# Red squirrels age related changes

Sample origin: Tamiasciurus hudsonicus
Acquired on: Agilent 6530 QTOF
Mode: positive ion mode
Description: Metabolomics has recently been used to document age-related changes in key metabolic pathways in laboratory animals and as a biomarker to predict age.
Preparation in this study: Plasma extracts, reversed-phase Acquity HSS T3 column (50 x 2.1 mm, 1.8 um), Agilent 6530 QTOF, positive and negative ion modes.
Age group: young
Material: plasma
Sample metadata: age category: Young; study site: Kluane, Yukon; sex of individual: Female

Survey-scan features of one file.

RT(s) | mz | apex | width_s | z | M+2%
1305 | 487.338 | 3.3e3 | 3 | 1 | -
1305 | 507.266 | 3.2e3 | 3 | - | -
1306 | 341.215 | 2.3e3 | 4 | - | -
1306 | 203.053 | 2.3e3 | 36 | - | -
1307 | 322.271 | 1.3e4 | 3 | - | -
1307 | 145.955 | 8.4e3 | 37 | - | -
1307 | 282.278 | 5.2e3 | 8 | - | -
1307 | 266.641 | 4.2e3 | 6 | - | -
1307 | 323.243 | 4.2e3 | 8 | - | -
1307 | 142.986 | 3.2e3 | 6 | - | -
1307 | 143.032 | 3.0e3 | 13 | - | -
1307 | 249.182 | 3.0e3 | 5 | - | -
1307 | 140.994 | 6.9e3 | 41 | - | -
1307 | 332.279 | 5.0e3 | 4 | - | -
1307 | 318.263 | 3.3e3 | 3 | - | -
1308 | 287.222 | 1.3e4 | 3 | 1 | -
1308 | 304.248 | 1.0e4 | 4 | - | -
1308 | 99.970 | 6.9e3 | 37 | - | -
1308 | 305.244 | 5.7e3 | 11 | - | -
1308 | 297.242 | 5.6e3 | 3 | - | -
1308 | 371.183 | 3.5e3 | 4 | - | -
1308 | 427.284 | 1.2e4 | 4 | 1 | -
1308 | 255.229 | 2.7e3 | 5 | - | -
1308 | 351.251 | 2.6e3 | 3 | - | -
1309 | 293.217 | 5.3e3 | 7 | 1 | -
1309 | 253.215 | 2.6e3 | 10 | - | -
1309 | 369.383 | 8.1e3 | 4 | 1 | -
1309 | 410.327 | 5.6e3 | 4 | - | -
1309 | 489.337 | 3.3e3 | 5 | 1 | -
1309 | 209.606 | 2.5e3 | 5 | - | -
1310 | 264.266 | 3.2e3 | 4 | - | -
1310 | 230.121 | 2.7e3 | 5 | 2 | -
1310 | 495.316 | 2.7e3 | 2 | - | -
1310 | 303.232 | 1.3e4 | 3 | - | -
1310 | 402.238 | 1.2e4 | 4 | - | -
1310 | 564.308 | 5.4e3 | 4 | 1 | -
1310 | 161.097 | 5.1e3 | 5 | 2 | -
1310 | 429.365 | 4.7e3 | 3 | - | -
1310 | 338.260 | 2.6e3 | 5 | - | -
1310 | 418.204 | 2.5e3 | 3 | - | -
1311 | 298.135 | 1.6e4 | 4 | - | -
1311 | 542.323 | 1.3e4 | 4 | 1 | 12
1311 | 443.308 | 1.3e4 | 3 | 1 | -
1311 | 307.120 | 1.1e4 | 3 | 1 | -
1311 | 394.208 | 1.0e4 | 3 | - | -
1311 | 245.149 | 9.0e3 | 4 | - | -
1311 | 140.583 | 8.4e3 | 5 | - | -
1311 | 523.265 | 7.3e3 | 3 | - | -
1311 | 300.127 | 6.3e3 | 4 | - | -
1311 | 506.323 | 6.1e3 | 4 | 1 | -
1311 | 361.236 | 5.9e3 | 3 | - | -
1311 | 271.159 | 5.6e3 | 4 | - | -
1311 | 318.150 | 5.4e3 | 4 | - | -
1311 | 281.243 | 5.3e3 | 3 | - | -
1311 | 326.165 | 5.1e3 | 4 | - | -
1311 | 313.138 | 4.6e3 | 2 | 1 | -
1311 | 480.336 | 4.5e3 | 4 | - | -
1311 | 529.286 | 4.3e3 | 3 | - | -
1311 | 297.130 | 4.0e3 | 4 | - | -
1311 | 201.183 | 3.8e3 | 4 | - | -
1311 | 677.432 | 3.5e3 | 3 | 1 | -
1311 | 295.134 | 3.5e3 | 3 | - | -
1311 | 528.304 | 3.3e3 | 4 | - | -
1311 | 369.090 | 3.2e3 | 3 | - | -
1311 | 362.245 | 3.1e3 | 3 | - | -
1311 | 80.948 | 3.0e3 | 3 | - | -
1311 | 223.167 | 2.6e3 | 4 | - | -
1311 | 438.355 | 2.6e3 | 5 | - | -
1311 | 533.363 | 2.5e3 | 4 | - | -
1311 | 74.097 | 2.4e3 | 3 | - | -
1311 | 307.231 | 5.5e3 | 10 | - | -
1311 | 305.242 | 5.0e3 | 5 | - | -
1311 | 347.224 | 4.9e3 | 4 | - | -
1311 | 512.334 | 4.7e3 | 4 | - | -
1311 | 336.164 | 2.7e3 | 4 | - | -
1312 | 407.185 | 1.5e4 | 3 | 1 | -
1312 | 278.639 | 1.3e4 | 6 | 2 | -
1312 | 279.228 | 3.5e3 | 3 | - | -
1312 | 241.215 | 2.6e3 | 4 | - | -
1312 | 459.745 | 2.3e3 | 3 | - | -
1312 | 400.378 | 1.2e4 | 4 | - | -
1312 | 201.089 | 7.2e3 | 3 | - | -
1312 | 747.414 | 5.4e3 | 2 | 1 | -
1313 | 260.641 | 7.1e3 | 4 | - | -
1313 | 104.107 | 3.1e3 | 4 | - | -
1313 | 372.347 | 3.0e3 | 5 | - | -
1313 | 577.388 | 2.4e3 | 3 | - | -
1313 | 297.240 | 6.7e3 | 5 | - | -
1313 | 453.300 | 6.6e3 | 3 | 1 | -
1313 | 182.984 | 3.9e3 | 2 | - | -
1313 | 537.341 | 2.9e3 | 4 | - | -
1314 | 431.314 | 8.0e3 | 2 | - | -
1314 | 429.375 | 7.5e3 | 3 | - | -
1314 | 547.261 | 3.3e3 | 3 | - | -
1314 | 311.221 | 2.7e3 | 5 | - | -
1314 | 569.241 | 2.7e3 | 4 | - | -
1314 | 882.516 | 2.8e3 | 3 | 1 | -
1315 | 811.354 | 8.7e3 | 3 | - | -
1315 | 802.402 | 8.6e3 | 3 | 1 | -
1315 | 815.352 | 7.5e3 | 2 | - | -
1315 | 776.412 | 6.7e3 | 2 | - | -
1315 | 797.385 | 6.7e3 | 2 | - | -
1315 | 814.356 | 6.0e3 | 3 | - | -
1315 | 817.360 | 5.3e3 | 4 | - | -
1315 | 810.353 | 5.3e3 | 4 | - | -
1315 | 167.070 | 3.9e3 | 3 | - | -
1315 | 127.040 | 3.8e3 | 4 | - | -
1315 | 910.482 | 3.7e3 | 4 | 1 | 27
1315 | 824.385 | 3.3e3 | 3 | - | -
1315 | 362.268 | 2.8e3 | 2 | - | -
1316 | 916.496 | 5.2e3 | 4 | 1 | -
1317 | 831.507 | 4.0e3 | 3 | 1 | -
1317 | 322.246 | 3.0e3 | 3 | - | -
1317 | 274.627 | 2.7e3 | 3 | - | -
1317 | 429.300 | 1.3e4 | 3 | 1 | -
1317 | 373.237 | 5.8e3 | 3 | - | -
1317 | 128.987 | 3.1e3 | 11 | - | -
1317 | 275.627 | 2.7e3 | 4 | - | -
1317 | 97.969 | 2.7e3 | 11 | - | -
1317 | 609.342 | 2.3e3 | 3 | - | -
1317 | 337.240 | 2.3e3 | 4 | - | -
1318 | 406.299 | 2.4e3 | 3 | - | -
1318 | 415.285 | 9.2e3 | 3 | 1 | -
1318 | 402.357 | 9.2e3 | 3 | 1 | -
1318 | 297.241 | 8.7e3 | 4 | - | -
1318 | 116.986 | 6.9e3 | 5 | - | -
1318 | 416.372 | 6.7e3 | 4 | - | -
1318 | 167.013 | 6.0e3 | 5 | - | -
1318 | 375.289 | 5.6e3 | 3 | - | -
1318 | 158.998 | 5.1e3 | 11 | - | -
1318 | 126.983 | 5.0e3 | 6 | - | -
1318 | 277.214 | 2.9e3 | 4 | - | -
1318 | 444.398 | 2.7e3 | 4 | - | -
1318 | 323.249 | 2.6e3 | 3 | - | -
1318 | 457.290 | 2.6e3 | 3 | - | -
1318 | 228.233 | 2.5e3 | 3 | - | -
1318 | 143.029 | 2.5e3 | 5 | - | -
1318 | 129.980 | 2.3e3 | 5 | - | -
1319 | 319.225 | 1.2e4 | 5 | 1 | -
1319 | 443.312 | 1.0e4 | 3 | 1 | -
1319 | 465.298 | 5.8e3 | 2 | - | -
1319 | 142.986 | 3.3e3 | 5 | - | -
1319 | 110.009 | 3.1e3 | 11 | - | -
1319 | 279.228 | 2.8e3 | 5 | - | -
1319 | 172.975 | 2.7e3 | 11 | - | -
1319 | 469.266 | 2.6e3 | 3 | - | -
1319 | 468.753 | 2.5e3 | 4 | - | -
1320 | 600.279 | 7.9e3 | 3 | 1 | 52
1320 | 604.293 | 9.2e3 | 4 | 1 | -
1320 | 558.295 | 6.1e3 | 4 | - | -
1320 | 610.307 | 6.0e3 | 3 | 1 | -
1320 | 546.795 | 5.1e3 | 3 | - | -
1320 | 271.659 | 4.4e3 | 4 | 2 | -
1320 | 487.325 | 4.2e3 | 8 | - | -
1320 | 281.644 | 3.2e3 | 4 | - | -
1320 | 622.267 | 2.9e3 | 3 | - | -
1320 | 594.267 | 2.3e3 | 6 | - | -
1320 | 615.263 | 2.3e3 | 4 | - | -
1321 | 287.633 | 1.5e4 | 4 | 2 | -
1321 | 547.301 | 1.3e4 | 2 | 2 | -
1321 | 289.633 | 1.1e4 | 4 | 1 | -
1321 | 807.968 | 6.5e3 | 3 | 2 | -
1321 | 184.073 | 6.0e3 | 4 | - | -
1321 | 287.133 | 5.8e3 | 4 | - | -
1321 | 270.279 | 5.4e3 | 3 | - | -
1321 | 573.308 | 5.1e3 | 2 | 2 | -
1321 | 807.465 | 4.0e3 | 3 | - | -
1321 | 240.100 | 3.8e3 | 5 | - | -
1321 | 832.968 | 3.8e3 | 3 | 2 | -
1321 | 809.460 | 3.3e3 | 3 | 2 | -
1321 | 806.463 | 3.1e3 | 3 | - | -
1321 | 836.953 | 2.9e3 | 2 | - | -
1321 | 827.959 | 2.6e3 | 2 | 2 | -
1321 | 830.966 | 2.3e3 | 3 | 2 | -
1321 | 810.977 | 6.9e3 | 3 | 2 | -
1321 | 559.297 | 5.5e3 | 4 | 2 | -
1321 | 782.977 | 5.1e3 | 3 | 2 | -
1322 | 551.313 | 1.6e4 | 4 | 2 | -
1322 | 341.262 | 9.4e3 | 3 | - | -
1322 | 997.624 | 7.7e3 | 3 | 1 | -
1322 | 813.984 | 6.1e3 | 3 | 2 | -
1322 | 560.299 | 5.9e3 | 3 | 2 | -
1322 | 780.472 | 5.5e3 | 3 | 2 | -
1322 | 528.292 | 4.2e3 | 4 | 2 | -
1322 | 788.959 | 2.5e3 | 4 | - | -
1322 | 818.952 | 2.5e3 | 4 | - | -
1322 | 558.796 | 2.4e3 | 2 | - | -
1322 | 341.209 | 1.1e4 | 3 | 1 | -
1322 | 963.640 | 7.1e3 | 3 | 1 | -
1322 | 290.137 | 6.9e3 | 5 | 2 | -
1322 | 518.297 | 6.2e3 | 2 | - | -
1322 | 529.291 | 6.2e3 | 3 | 2 | -
1322 | 792.471 | 4.2e3 | 3 | - | -
1322 | 531.330 | 4.0e3 | 3 | - | -
1322 | 518.790 | 3.7e3 | 2 | - | -
1322 | 959.607 | 3.4e3 | 3 | - | -
1322 | 823.478 | 3.3e3 | 2 | - | -
1322 | 794.975 | 2.9e3 | 3 | 1 | -
1322 | 485.326 | 2.9e3 | 3 | - | -
1322 | 527.790 | 2.7e3 | 5 | - | -
1322 | 790.454 | 2.5e3 | 3 | - | -
1322 | 299.136 | 2.3e3 | 4 | - | -
1323 | 501.289 | 1.0e4 | 3 | - | -
1323 | 300.634 | 8.9e3 | 4 | 2 | -
1323 | 985.621 | 5.3e3 | 2 | 1 | -
1323 | 563.310 | 5.0e3 | 3 | 2 | -
1323 | 301.216 | 5.0e3 | 4 | - | -
1323 | 532.805 | 4.9e3 | 3 | 2 | -
1323 | 499.284 | 4.0e3 | 3 | 2 | -
1323 | 301.632 | 3.8e3 | 4 | 2 | -
1323 | 287.236 | 3.7e3 | 4 | 1 | -
1323 | 299.634 | 3.3e3 | 4 | 2 | -
1323 | 501.799 | 3.2e3 | 3 | - | -
1323 | 268.626 | 3.1e3 | 3 | - | -
1323 | 373.404 | 2.3e3 | 3 | - | -
1323 | 541.794 | 2.3e3 | 2 | - | -
1323 | 343.194 | 1.2e4 | 3 | - | -
1323 | 590.322 | 9.0e3 | 4 | 1 | -
1323 | 258.624 | 9.0e3 | 4 | 2 | -
1323 | 269.626 | 5.0e3 | 4 | 2 | -
1323 | 530.789 | 3.9e3 | 5 | - | -
1323 | 303.647 | 3.7e3 | 3 | 2 | -
1323 | 572.298 | 2.9e3 | 2 | - | -
1323 | 404.255 | 2.4e3 | 5 | - | -
1323 | 582.285 | 2.3e3 | 4 | - | -
1324 | 363.306 | 4.0e3 | 5 | - | -
1324 | 454.331 | 3.2e3 | 2 | - | -
1324 | 624.279 | 2.3e3 | 4 | - | -
1324 | 270.624 | 1.1e4 | 3 | 2 | -
1324 | 531.343 | 5.0e3 | 3 | - | -
1324 | 548.279 | 5.0e3 | 2 | 1 | -
1324 | 380.335 | 4.1e3 | 5 | - | -
1324 | 516.302 | 3.9e3 | 4 | - | -
1324 | 195.121 | 2.4e3 | 4 | - | -
1325 | 279.196 | 1.5e4 | 3 | - | -
1325 | 323.223 | 1.1e4 | 3 | - | -
1325 | 305.244 | 7.4e3 | 4 | - | -
1325 | 508.340 | 6.8e3 | 3 | - | -
1325 | 328.320 | 4.8e3 | 3 | - | -
1325 | 293.216 | 2.3e3 | 5 | - | -
1325 | 140.994 | 9.3e3 | 6 | - | -
1325 | 182.984 | 4.8e3 | 12 | - | -
1325 | 257.212 | 4.4e3 | 3 | - | -
1325 | 142.988 | 3.7e3 | 9 | - | -
1325 | 575.371 | 2.7e3 | 3 | 1 | -
1325 | 380.257 | 2.5e3 | 7 | - | -
1325 | 277.215 | 2.4e3 | 6 | - | -
1326 | 424.363 | 1.4e4 | 4 | 1 | -
1326 | 398.363 | 1.2e4 | 3 | - | -
1326 | 145.954 | 1.1e4 | 11 | - | -
1326 | 253.181 | 1.1e4 | 3 | 1 | -
1326 | 99.969 | 1.0e4 | 11 | - | -
1326 | 438.356 | 8.4e3 | 3 | - | -
1326 | 407.337 | 7.0e3 | 5 | 1 | -
1326 | 297.243 | 5.8e3 | 5 | - | -
1326 | 307.237 | 4.2e3 | 4 | - | -
1326 | 140.961 | 3.7e3 | 11 | - | -
1326 | 283.174 | 3.4e3 | 3 | - | -
1326 | 101.965 | 3.4e3 | 12 | - | -
1326 | 367.282 | 3.3e3 | 3 | - | -
1326 | 459.314 | 2.9e3 | 3 | - | -
1326 | 168.983 | 2.4e3 | 6 | - | -
1326 | 299.258 | 1.3e4 | 3 | 1 | -
1326 | 451.361 | 1.1e4 | 4 | 1 | -
1326 | 534.356 | 5.0e3 | 3 | - | -
1326 | 245.159 | 4.6e3 | 3 | 2 | -
1326 | 535.331 | 3.0e3 | 4 | - | -
1327 | 375.289 | 1.2e4 | 2 | 1 | -
1327 | 604.292 | 7.7e3 | 3 | 1 | -
1327 | 357.279 | 7.1e3 | 2 | - | -
1327 | 495.389 | 5.6e3 | 5 | - | -
1327 | 610.309 | 4.7e3 | 2 | 1 | -
1327 | 576.263 | 3.5e3 | 3 | - | -
1327 | 287.634 | 1.5e4 | 2 | 2 | -
1327 | 801.987 | 1.5e4 | 3 | 2 | -
1327 | 289.633 | 1.2e4 | 3 | - | -
1327 | 547.800 | 7.7e3 | 3 | - | -
1327 | 287.133 | 6.4e3 | 3 | - | -
1327 | 559.300 | 5.4e3 | 4 | - | -
1327 | 271.658 | 3.5e3 | 3 | - | -
1327 | 281.643 | 3.4e3 | 3 | - | -
1327 | 290.632 | 3.0e3 | 3 | - | -
1327 | 615.259 | 2.6e3 | 3 | - | -
1327 | 541.312 | 2.6e3 | 4 | 2 | -
1327 | 832.967 | 2.3e3 | 4 | 2 | -
1328 | 807.965 | 1.5e4 | 3 | 2 | -
1328 | 806.965 | 8.2e3 | 3 | 2 | -
1328 | 546.797 | 8.0e3 | 3 | - | -
1328 | 806.464 | 4.5e3 | 3 | - | -
1328 | 814.487 | 3.6e3 | 5 | - | -
1328 | 818.961 | 3.2e3 | 5 | 2 | -
1328 | 531.822 | 2.7e3 | 5 | - | -
1328 | 558.796 | 2.3e3 | 7 | - | -
1329 | 810.977 | 1.1e4 | 5 | 2 | -
1329 | 820.468 | 4.3e3 | 5 | 2 | -
1330 | 283.263 | 1.1e4 | 9 | 1 | -
1330 | 547.334 | 9.0e3 | 3 | - | -
1330 | 560.299 | 7.8e3 | 5 | 2 | -
1330 | 822.977 | 4.5e3 | 4 | 2 | -
1330 | 813.985 | 3.5e3 | 5 | - | -
1330 | 559.797 | 2.6e3 | 6 | - | -
1330 | 831.963 | 2.4e3 | 3 | 2 | -
1330 | 590.323 | 7.8e3 | 7 | - | -
1330 | 556.441 | 6.1e3 | 7 | 1 | -
1330 | 563.313 | 4.9e3 | 5 | 2 | -
1331 | 605.423 | 8.8e3 | 4 | 1 | -
1331 | 979.580 | 7.0e3 | 3 | 1 | 20
1331 | 955.581 | 6.5e3 | 3 | 1 | -
1331 | 530.792 | 4.4e3 | 4 | - | -
1331 | 300.635 | 4.3e3 | 6 | - | -
1331 | 600.464 | 2.8e3 | 5 | - | -
1331 | 377.237 | 1.1e4 | 3 | 1 | -
1331 | 995.610 | 1.1e4 | 3 | 1 | -
1331 | 786.975 | 1.0e4 | 4 | 2 | -
1331 | 765.966 | 6.1e3 | 4 | 1 | -
1331 | 258.624 | 5.2e3 | 5 | 2 | -
1331 | 795.963 | 3.7e3 | 4 | 2 | -
1331 | 534.800 | 2.9e3 | 4 | - | -
1332 | 399.220 | 1.2e4 | 6 | - | -
1332 | 536.300 | 1.0e4 | 4 | 2 | -
1332 | 534.351 | 9.8e3 | 3 | - | -
1332 | 777.976 | 8.8e3 | 2 | 2 | -
1332 | 774.977 | 8.6e3 | 3 | 2 | -
1332 | 506.293 | 6.5e3 | 3 | 2 | -
1332 | 535.319 | 6.5e3 | 4 | - | -
1332 | 184.073 | 6.4e3 | 4 | - | -
1332 | 516.309 | 5.1e3 | 3 | - | -
1332 | 538.296 | 3.7e3 | 3 | 2 | -
1332 | 649.448 | 3.4e3 | 4 | 1 | -
1332 | 790.979 | 3.4e3 | 5 | 2 | -
1332 | 783.968 | 3.3e3 | 3 | 1 | -
1332 | 535.800 | 2.9e3 | 4 | - | -
1332 | 794.963 | 2.5e3 | 4 | - | -
1332 | 269.246 | 2.4e3 | 3 | - | -
1332 | 291.647 | 1.3e4 | 6 | - | -
1332 | 276.634 | 8.0e3 | 4 | - | -
1332 | 240.100 | 5.7e3 | 4 | - | -
1332 | 275.634 | 5.5e3 | 4 | - | -
1332 | 762.977 | 4.6e3 | 3 | 2 | -
1332 | 556.333 | 3.7e3 | 4 | 1 | -
1332 | 270.625 | 3.4e3 | 4 | - | -
1332 | 524.800 | 3.3e3 | 3 | - | -
1333 | 580.303 | 5.1e3 | 5 | - | -
1333 | 570.347 | 4.5e3 | 8 | - | -
1333 | 598.267 | 2.5e3 | 3 | - | -
1333 | 419.278 | 2.4e3 | 5 | - | -
1333 | 454.294 | 1.4e4 | 3 | 1 | -
1333 | 463.303 | 7.8e3 | 5 | 1 | -
1333 | 476.276 | 5.3e3 | 3 | - | -
1333 | 400.221 | 3.7e3 | 6 | - | -
1333 | 463.759 | 3.3e3 | 3 | - | -
1333 | 610.307 | 2.4e3 | 5 | - | -
1334 | 507.329 | 1.0e4 | 4 | - | -
1334 | 216.093 | 5.8e3 | 4 | - | -
1334 | 273.648 | 4.5e3 | 4 | - | -
1334 | 169.604 | 3.4e3 | 2 | - | -
1334 | 297.241 | 5.7e3 | 4 | - | -
1334 | 600.277 | 4.1e3 | 4 | - | -
1334 | 424.278 | 3.0e3 | 2 | - | -
1335 | 551.355 | 1.2e4 | 3 | - | -
1335 | 292.655 | 7.9e3 | 3 | 2 | -
1335 | 110.009 | 3.1e3 | 5 | - | -
1335 | 128.987 | 2.6e3 | 5 | - | -
1335 | 147.953 | 2.3e3 | 7 | - | -
1335 | 385.297 | 2.3e3 | 5 | - | -
1335 | 437.305 | 6.1e3 | 3 | - | -
1335 | 126.986 | 4.7e3 | 5 | - | -
1335 | 385.160 | 4.6e3 | 2 | - | -
1335 | 182.983 | 4.4e3 | 5 | - | -
1335 | 158.999 | 3.9e3 | 4 | - | -
1335 | 590.425 | 3.7e3 | 4 | - | -
1335 | 168.983 | 3.2e3 | 6 | - | -
1335 | 143.031 | 2.8e3 | 6 | - | -
1335 | 350.300 | 2.6e3 | 3 | - | -
1335 | 301.640 | 2.3e3 | 2 | - | -
1336 | 140.995 | 1.0e4 | 6 | - | -
1336 | 595.382 | 9.3e3 | 4 | 1 | -
1336 | 305.244 | 6.8e3 | 5 | 1 | -
1336 | 504.309 | 6.3e3 | 3 | 1 | -
1336 | 365.269 | 6.3e3 | 3 | - | -
1336 | 116.986 | 5.5e3 | 6 | - | -
1336 | 167.013 | 4.8e3 | 5 | - | -
1336 | 101.965 | 4.8e3 | 6 | - | -
1336 | 142.989 | 3.9e3 | 6 | - | -
1336 | 140.961 | 3.7e3 | 5 | - | -
1336 | 590.419 | 3.5e3 | 4 | - | -
1336 | 485.328 | 3.4e3 | 3 | - | -
1336 | 299.258 | 3.2e3 | 6 | - | -
1336 | 97.970 | 2.5e3 | 6 | - | -
1336 | 435.306 | 2.3e3 | 3 | - | -
1336 | 145.955 | 1.4e4 | 5 | 1 | -
1336 | 329.177 | 1.3e4 | 2 | - | -
1336 | 99.969 | 1.1e4 | 6 | - | -
1336 | 639.408 | 8.6e3 | 3 | 1 | 14
1336 | 510.353 | 5.4e3 | 6 | 1 | -
1336 | 634.450 | 3.6e3 | 4 | 1 | -
1337 | 417.335 | 7.3e3 | 2 | 1 | -
1337 | 576.280 | 6.7e3 | 2 | - | -
1337 | 683.433 | 6.6e3 | 3 | 1 | -
1337 | 592.328 | 5.9e3 | 3 | 1 | -
